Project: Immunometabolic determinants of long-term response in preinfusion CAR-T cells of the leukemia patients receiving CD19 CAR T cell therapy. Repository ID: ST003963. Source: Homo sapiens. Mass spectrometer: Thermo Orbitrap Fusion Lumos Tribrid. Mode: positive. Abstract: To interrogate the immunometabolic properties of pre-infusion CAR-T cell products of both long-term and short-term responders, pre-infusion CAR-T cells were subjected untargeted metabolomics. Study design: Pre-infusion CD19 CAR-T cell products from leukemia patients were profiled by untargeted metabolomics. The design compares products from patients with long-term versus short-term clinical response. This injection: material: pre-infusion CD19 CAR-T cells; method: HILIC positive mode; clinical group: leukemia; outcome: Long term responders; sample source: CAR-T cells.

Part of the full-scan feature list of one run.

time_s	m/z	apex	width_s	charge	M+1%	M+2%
498	106.0499	4.0e5	6	-	-	-
498	150.0138	2.0e5	5	-	-	-
498	122.0812	5.5e5	60	-	-	-
498	164.9300	2.9e5	20	-	-	-
498	236.9983	2.6e5	24	-	-	-
498	277.0830	1.1e5	9	-	-	-
499	124.0523	5.1e5	12	-	-	-
500	255.1010	1.9e5	8	-	-	-
501	83.0603	5.9e5	7	-	-	-
501	288.2031	2.6e5	9	1	14	-
502	124.0523	4.8e5	16	-	-	-
502	385.1289	4.6e5	6	1	8	9
502	405.2094	1.3e5	7	-	-	-
502	274.0922	1.1e5	9	-	-	-
502	332.0953	2.3e5	8	-	-	-
503	96.0443	3.2e5	28	-	-	-
503	203.0525	2.3e5	3	-	-	-
503	193.0640	9.7e4	35	-	-	-
503	87.0916	4.6e5	12	-	-	-
503	127.0866	3.0e5	82	-	-	-
503	177.0247	2.7e5	7	-	-	-
503	306.1596	1.3e5	6	-	-	-
503	173.0920	1.0e5	32	-	-	-
503	191.1027	9.5e4	4	-	-	-
504	83.0603	6.1e5	24	-	-	-
504	87.0553	2.6e5	25	-	-	-
504	453.1013	1.0e5	6	-	-	-
504	198.0526	3.6e5	6	-	-	-
504	195.0029	3.4e5	6	-	-	-
504	310.1141	1.9e5	10	-	-	-
504	379.9860	1.4e5	7	-	-	-
504	475.0830	1.2e5	6	-	-	-
504	431.1191	1.0e5	5	-	-	-
505	176.1030	3.0e5	4	-	-	-
505	159.0764	2.1e5	6	-	-	-
505	327.0083	1.9e5	112	-	-	-
505	198.0850	1.2e5	5	-	-	-
506	365.1054	7.6e5	8	1	14	-
506	378.1330	1.2e5	6	-	-	-
506	97.0760	3.8e5	10	-	-	-
506	379.0848	2.1e5	6	-	-	-
506	538.1635	2.1e5	106	-	-	-
506	199.9991	1.0e5	58	-	-	-
507	536.1652	6.3e5	120	-	-	-
507	361.1832	1.1e5	6	-	-	-
507	180.9785	1.0e5	30	-	-	-
508	241.0297	1.0e5	5	-	-	-
508	140.0018	7.3e5	43	-	-	-
508	181.0285	5.8e5	42	1	8	-
508	158.0125	2.4e5	42	-	-	-
509	214.9692	5.6e5	5	-	-	-
509	100.0756	2.5e5	8	-	-	-
509	165.0509	2.0e5	46	-	-	-
509	200.0231	1.3e5	36	-	-	-
509	581.8854	1.1e5	16	-	-	-
509	334.9281	1.0e5	5	-	-	-
509	152.0473	3.5e5	83	-	-	-
509	152.0706	1.4e5	93	-	-	-
509	247.1290	1.2e5	7	-	-	-
510	329.0054	1.9e5	120	-	-	-
510	384.1150	1.3e5	5	-	-	-
510	154.0443	1.1e5	65	-	-	-
511	229.2025	1.3e5	5	-	-	-
511	147.0223	1.3e5	24	-	-	-
512	588.1102	3.1e5	4	1	21	-
512	371.1011	1.2e5	75	-	-	-
512	474.1732	1.0e5	5	-	-	-
512	695.1328	3.1e5	4	1	26	-
512	183.0941	1.6e5	36	-	-	-
512	358.1039	1.5e5	6	-	-	-
512	611.1846	1.5e5	104	-	-	-
512	207.0976	1.5e5	4	-	-	-
512	427.0444	1.3e5	5	-	-	-
513	252.0197	9.6e5	49	1	12	-
513	228.0198	5.4e5	49	-	-	-
513	212.0778	3.4e5	6	-	-	-
513	537.1659	3.2e5	117	-	-	-
513	195.1227	2.9e5	113	-	-	-
513	229.0038	2.7e5	48	-	-	-
513	717.1148	2.5e5	4	1	28	-
513	490.0110	2.2e5	5	-	-	-
513	511.9929	1.7e5	7	-	-	-
513	178.2839	1.4e5	7	-	-	-
513	346.0549	1.3e5	7	-	-	-
513	194.0673	1.3e5	3	-	-	-
513	278.1606	9.6e4	4	-	-	-
513	333.0865	8.1e5	4	1	13	-
513	122.0964	7.9e5	34	-	-	-
513	170.1651	6.2e5	6	-	-	-
513	380.1485	4.8e5	6	1	19	-
513	210.9931	3.9e5	54	-	-	-
513	80.1309	2.9e5	6	-	-	-
513	266.0885	2.3e5	8	-	-	-
513	355.0686	2.0e5	5	-	-	-
513	402.1305	1.3e5	5	-	-	-
513	204.0866	1.3e5	7	-	-	-
513	205.0036	9.8e4	27	-	-	-
514	230.1136	2.3e5	9	-	-	-
514	124.0868	1.2e5	7	-	-	-
514	364.0654	1.0e6	6	1	11	-
514	81.0447	4.0e5	100	-	-	-
514	111.0552	2.4e5	85	-	-	-
514	426.0477	2.1e5	5	-	-	-
514	345.0710	1.6e5	4	-	-	-
515	95.0603	2.7e5	93	-	-	-
515	248.1242	1.0e6	9	-	-	-
515	247.0939	5.8e5	10	1	13	-
515	231.0977	1.7e5	9	-	-	-
515	218.9842	1.3e5	9	-	-	-
516	142.9481	7.0e5	32	-	-	-
516	129.1022	4.2e5	88	-	-	-
516	262.9070	2.6e5	10	-	-	-
516	99.0916	1.0e5	33	-	-	-
517	87.0917	6.7e5	13	-	-	-
517	90.0913	4.4e5	30	-	-	-
517	80.1309	2.8e5	26	-	-	-
517	97.0760	4.0e5	24	-	-	-
518	96.0443	4.1e5	12	-	-	-
518	97.0283	2.3e5	6	-	-	-
518	466.9838	2.0e5	6	-	-	-
518	189.1234	1.3e5	41	-	-	-
519	671.0608	1.0e5	4	-	-	-
519	115.0865	1.0e6	52	-	-	-
519	369.0070	8.5e5	6	1	9	-
519	129.1022	4.8e5	4	-	-	-
519	95.0603	2.9e5	5	-	-	-
519	610.1839	2.5e5	119	-	-	-
519	393.1093	1.3e5	6	-	-	-
520	206.1023	6.6e5	7	1	8	-
520	124.0523	4.9e5	7	-	-	-
520	503.9084	1.3e5	5	1	37	-
520	162.0761	1.4e5	7	-	-	-
520	274.9905	1.3e5	4	-	-	-
520	218.1136	1.3e5	8	-	-	-
521	199.0012	8.8e5	39	-	-	-
521	104.0706	3.5e5	12	-	-	-
521	175.0714	2.9e5	7	-	-	-
521	94.0651	9.5e4	72	-	-	-
521	139.9878	1.5e5	37	-	-	-
522	157.9746	1.8e5	32	-	-	-
522	251.0697	1.3e5	5	-	-	-
522	90.0913	5.3e5	3	-	-	-
522	151.0965	1.4e5	69	-	-	-
522	137.0709	1.3e5	46	-	-	-
522	170.0923	1.0e5	7	-	-	-
522	139.0501	1.0e5	68	-	-	-
522	274.1875	1.0e5	4	-	-	-
523	192.0244	3.9e5	3	-	-	-
523	393.0184	3.8e5	3	-	-	-
523	131.0531	3.0e5	2	-	-	-
523	311.9834	1.2e5	3	-	-	-
523	227.0340	1.1e5	3	-	-	-
523	264.0014	9.7e4	3	-	-	-
523	203.1502	2.7e5	3	-	-	-
523	268.1404	1.7e5	4	-	-	-
523	178.2841	1.1e5	5	-	-	-
524	496.1074	3.3e5	4	1	18	-
524	490.9951	1.6e5	3	-	-	-
524	149.0574	1.5e5	4	-	-	-
524	365.0491	1.1e5	4	-	-	-
525	352.0551	1.9e5	3	-	-	-
525	109.0760	1.7e5	35	-	-	-
525	392.8829	1.5e5	12	-	-	-
525	322.0705	1.2e5	5	-	-	-
525	374.8724	1.2e5	2	-	-	-
525	179.0485	1.2e5	6	-	-	-
525	506.9980	1.1e5	3	-	-	-
525	531.0341	1.1e5	3	-	-	-
525	381.9614	1.0e5	2	-	-	-
526	129.1022	4.1e5	2	1	11	-
526	356.0758	2.6e5	6	-	-	-
526	170.0423	2.0e5	2	-	-	-
526	428.0175	1.2e5	2	-	-	-
526	188.1758	1.2e5	6	-	-	-
526	302.9464	7.7e5	10	-	-	-
526	87.0917	6.8e5	18	-	-	-
526	90.0913	5.1e5	5	-	-	-
526	358.8762	4.2e5	7	-	-	-
526	113.0709	3.3e5	66	-	-	-
526	171.1491	3.1e5	122	-	-	-
526	563.9133	2.5e5	2	-	-	-
526	340.0810	2.2e5	5	-	-	-
526	465.9367	1.7e5	2	-	-	-
526	386.9493	1.2e5	12	-	-	-
526	306.0757	9.7e4	6	-	-	-
529	396.8609	8.3e5	6	1	9	-
529	316.8947	5.5e5	7	1	10	-
529	476.8271	4.7e5	5	1	11	-
529	376.8613	3.2e5	9	-	-	-
529	456.8278	2.5e5	7	-	-	-
529	536.7941	1.9e5	6	-	-	-
529	353.9207	1.6e5	5	-	-	-
529	314.9058	1.5e5	13	-	-	-
529	454.8389	1.2e5	10	-	-	-
529	333.9212	1.1e5	6	-	-	-
529	616.7600	1.1e5	7	-	-	-
529	123.0998	1.0e5	101	-	-	-
529	298.8841	9.8e4	6	-	-	-
529	260.9647	9.7e4	9	-	-	-
529	438.8424	7.3e5	7	1	6	-
529	132.1018	2.8e5	51	-	-	-
529	556.7931	2.3e5	5	-	-	-
529	98.9841	2.0e5	6	-	-	-
529	433.8871	1.8e5	5	-	-	-
529	578.7752	1.7e5	6	-	-	-
529	654.7702	1.6e5	5	-	-	-
530	518.8740	2.6e5	6	1	15	-
530	364.9673	2.6e5	9	1	20	-
530	522.8455	1.4e5	7	-	-	-
530	462.9443	1.1e5	7	-	-	-
530	414.8845	1.1e5	15	-	-	-
530	786.1638	9.5e4	4	-	-	-
530	124.0523	6.2e5	19	-	-	-
530	420.8975	5.5e5	7	-	-	-
530	340.9310	5.2e5	9	1	11	-
530	96.0443	4.9e5	9	-	-	-
530	95.0603	3.1e5	14	-	-	-
530	442.8794	2.3e5	9	1	14	-
530	275.9346	1.7e5	17	-	-	-
530	498.8093	1.5e5	8	-	-	-
530	400.8980	1.3e5	8	-	-	-
531	430.8618	2.7e5	11	-	-	-
531	332.8850	2.3e5	14	-	-	-
531	460.8244	1.8e5	9	-	-	-
531	418.8430	1.8e5	9	-	-	-
531	137.0708	1.3e5	11	-	-	-
532	391.8843	1.0e5	13	-	-	-
532	362.9130	9.3e4	13	-	-	-
532	380.8581	2.6e5	12	-	-	-
532	188.1394	1.8e5	6	-	-	-
532	350.8577	1.4e5	14	-	-	-
533	284.0532	9.7e4	6	-	-	-
534	219.0976	1.1e5	5	-	-	-
535	134.0448	8.4e5	7	1	6	-
535	112.0505	4.1e5	7	-	-	-
535	346.0411	3.4e5	5	1	12	-
535	95.0603	3.2e5	8	-	-	-
535	293.0981	2.8e5	5	1	15	-
535	324.9283	2.7e5	12	-	-	-
535	227.1140	1.6e5	5	-	-	-
535	346.0094	1.1e5	6	-	-	-
535	452.8469	9.8e4	10	-	-	-
535	246.1813	9.5e4	4	-	-	-
535	88.0393	9.4e4	6	-	-	-
536	249.1082	1.6e5	4	-	-	-
536	174.1237	1.1e5	7	-	-	-
537	85.0760	1.9e5	16	-	-	-
537	262.9070	1.6e5	10	-	-	-
538	90.0913	5.2e5	4	-	-	-
538	129.1022	4.8e5	18	-	-	-
538	127.0866	4.5e5	33	-	-	-
538	96.0443	4.3e5	4	-	-	-
538	104.0706	3.2e5	7	-	-	-
538	101.1073	3.1e5	60	-	-	-
538	180.0881	2.0e5	3	-	-	-
538	231.0977	9.4e4	5	-	-	-
539	124.0869	7.2e5	6	-	-	-
539	386.0472	5.6e5	4	1	11	-
539	293.9076	2.5e5	15	-	-	-
539	236.9571	1.5e5	14	-	-	-
540	152.0567	4.4e5	5	-	-	-
540	283.0191	1.7e5	3	-	-	-
540	243.0266	1.6e5	4	-	-	-
541	97.0283	5.0e5	2	-	-	-
541	403.0823	4.1e5	3	1	13	-
541	501.0590	2.0e5	2	-	-	-
541	344.1188	1.7e5	6	-	-	-
541	336.1403	1.2e5	3	-	-	-
541	431.0728	1.0e5	4	-	-	-
541	205.0819	9.8e4	5	-	-	-
541	335.0950	7.3e5	8	-	-	-
541	492.1559	3.9e5	5	-	-	-
541	664.1161	3.1e5	5	1	24	-
541	513.0149	2.8e5	5	1	25	32
541	495.0421	1.2e5	3	-	-	-
541	761.1926	1.2e5	5	-	-	-
541	479.0649	1.0e5	5	-	-	-
542	228.0198	3.2e5	13	-	-	-
542	381.0631	1.0e5	5	-	-	-
543	115.0865	1.0e6	17	-	-	-
543	90.0913	5.1e5	8	-	-	-
543	127.0866	4.6e5	10	1	6	-
543	126.1365	4.3e5	10	-	-	-
543	215.1390	1.9e5	29	-	-	-
543	137.0709	1.2e5	13	-	-	-
543	328.1239	1.0e5	5	-	-	-
543	122.0964	7.1e5	20	-	-	-
543	123.0553	5.7e5	48	-	-	-
543	300.1292	5.6e5	4	1	13	-
543	174.0761	5.1e5	5	-	-	-
543	96.0443	5.1e5	6	-	-	-
543	161.0444	3.5e5	4	-	-	-
543	80.0494	3.5e5	6	-	-	-
543	374.1295	3.2e5	4	-	-	-
543	295.1026	2.8e5	4	1	13	-
543	99.0552	2.8e5	105	-	-	-
543	95.0603	2.8e5	15	-	-	-
543	404.1763	2.6e5	5	1	17	-
543	265.0919	2.5e5	5	-	-	-
543	268.1041	2.4e5	106	-	-	-
543	214.0921	2.1e5	4	-	-	-
543	390.1607	1.9e5	4	-	-	-
543	143.0339	1.8e5	5	-	-	-
543	110.0600	1.8e5	92	-	-	-
543	415.0381	1.7e5	5	-	-	-
543	557.1467	1.4e5	2	-	-	-
543	506.1714	1.4e5	5	-	-	-
543	417.1717	1.3e5	4	-	-	-
543	99.0440	1.2e5	4	-	-	-
543	196.0816	1.1e5	4	-	-	-
543	379.0849	1.1e5	6	-	-	-
543	163.0601	1.1e5	5	-	-	-
543	365.1265	9.9e4	5	-	-	-
543	79.0416	9.3e4	3	-	-	-
544	739.2105	9.6e5	4	1	31	11
544	397.0742	8.0e5	5	1	13	10
544	252.0198	4.8e5	11	1	13	-
544	305.0846	4.3e5	8	-	-	-
544	73.0284	3.8e5	4	-	-	-
544	87.0440	3.2e5	6	-	-	-
544	113.0709	3.1e5	16	-	-	-
544	773.1480	3.1e5	3	1	37	40
544	103.0390	2.9e5	5	-	-	-
544	582.0607	2.4e5	2	-	-	-
544	734.2554	2.1e5	3	1	22	-
544	755.1758	1.7e5	4	1	24	-
544	113.0233	1.6e5	4	-	-	-
544	276.1191	1.6e5	4	-	-	-
544	468.0566	1.5e5	3	-	-	-
544	156.0420	1.5e5	8	-	-	-
544	282.1184	1.3e5	4	-	-	-
544	140.0818	1.1e5	34	-	-	-
544	100.0631	1.1e5	6	-	-	-
544	134.0712	9.7e4	29	-	-	-
544	153.0659	9.4e4	39	-	-	-
544	124.0869	9.3e5	5	1	7	-
544	229.0038	1.5e5	13	-	-	-
544	110.0712	1.4e5	15	-	-	-
547	489.1145	3.9e5	4	1	13	-
547	156.0768	3.3e5	15	-	-	-
547	210.9931	2.6e5	13	-	-	-
547	130.0975	1.7e5	5	-	-	-
547	178.2833	1.2e5	3	-	-	-
547	283.0456	1.2e5	6	-	-	-
547	124.0523	3.9e5	7	-	-	-
547	138.0549	2.7e5	5	-	-	-
547	335.0740	2.1e5	5	-	-	-
547	426.9915	1.5e5	5	-	-	-
547	144.0655	1.2e5	6	-	-	-
547	405.0096	1.2e5	5	-	-	-
547	749.1068	9.7e4	5	-	-	-
550	447.0678	1.1e6	2	1	10	-
550	324.0593	9.3e5	3	1	8	-
550	608.0888	8.0e5	5	1	20	-
550	74.0964	7.2e5	8	-	-	-
550	147.1129	6.6e5	5	1	6	-
550	96.0443	3.9e5	10	-	-	-
550	482.1980	3.7e5	3	1	21	-
550	112.0505	3.6e5	4	-	-	-
550	204.0866	3.4e5	5	-	-	-
550	130.0863	3.0e5	6	-	-	-
550	346.0412	2.8e5	3	-	-	-
550	630.0705	2.6e5	4	-	-	-
550	164.0083	2.4e5	6	-	-	-
550	186.0762	2.3e5	5	-	-	-
550	116.0705	1.7e5	129	-	-	-
550	84.0807	1.3e5	6	-	-	-
550	165.0509	1.3e5	24	-	-	-
550	142.9481	1.2e5	10	-	-	-
550	124.0869	7.7e5	3	-	-	-
551	133.0971	1.2e5	8	-	-	-
551	615.1543	1.1e5	4	-	-	-
553	322.0706	1.3e5	3	-	-	-
555	87.0917	4.8e5	12	-	-	-
555	83.0603	3.8e5	8	-	-	-
555	537.1656	2.9e5	3	1	54	16
555	610.1838	2.4e5	2	1	50	-
555	450.0187	1.5e5	7	-	-	-
555	277.1031	3.4e5	3	1	11	-
556	124.0523	4.7e5	7	-	-	-
556	129.1022	3.7e5	15	-	-	-
557	74.0964	6.1e5	6	-	-	-
557	584.0885	2.7e5	3	1	17	-
557	426.9914	1.8e5	3	-	-	-
557	422.0362	1.8e5	4	-	-	-
557	589.0440	1.7e5	3	1	15	-
559	124.0869	9.8e5	6	-	-	-
559	356.0759	9.6e4	3	-	-	-
562	83.0603	4.0e5	5	-	-	-
562	444.0317	9.5e4	5	-	-	-
563	291.1301	1.1e5	4	-	-	-
565	115.0865	8.7e5	8	-	-	-
567	122.0964	7.7e5	4	-	-	-
567	130.1590	6.6e5	9	-	-	-
567	241.0313	1.0e5	8	-	-	-
568	124.0523	8.7e5	6	-	-	-
568	142.0264	8.6e5	5	-	-	-
568	123.0553	7.7e5	4	-	-	-
568	87.0917	7.2e5	4	-	-	-
568	90.0913	5.7e5	6	-	-	-
